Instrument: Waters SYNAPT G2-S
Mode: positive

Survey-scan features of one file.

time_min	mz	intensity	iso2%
0.67	217.015	1.4e3	-
0.67	768.151	1.3e3	-
0.68	187.990	3.9e3	-
0.68	392.132	3.9e3	-
0.68	205.038	3.2e3	-
0.68	318.097	3.2e3	-
0.68	176.876	2.3e3	-
0.68	1000.688	1.9e3	-
0.68	156.088	1.9e3	-
0.68	787.457	1.8e3	-
0.68	869.559	1.8e3	-
0.68	1058.700	1.8e3	-
0.68	189.983	1.7e3	-
0.68	1090.576	1.6e3	-
0.71	226.050	5.7e3	-
0.71	790.552	2.9e3	-
0.71	328.067	2.6e3	-
0.71	305.026	1.9e3	-
0.71	290.048	1.9e3	-
0.71	591.261	1.8e3	-
0.71	926.621	1.7e3	-
0.71	345.080	1.7e3	-
0.71	104.107	1.7e3	-
0.71	177.987	1.4e3	-
0.71	720.513	1.2e3	-
0.73	683.497	4.6e3	-
0.73	343.079	4.5e3	-
0.73	947.495	4.3e3	-
0.73	479.124	3.5e3	-
0.73	850.492	3.2e3	-
0.73	336.108	2.7e3	-
0.73	109.992	2.7e3	-
0.73	549.342	2.7e3	-
0.73	1131.616	2.5e3	-
0.73	966.486	2.4e3	-
0.73	1029.538	2.1e3	-
0.73	812.539	1.8e3	-
0.73	248.053	1.4e3	-
0.75	979.514	5.6e3	29
0.75	904.421	4.4e3	-
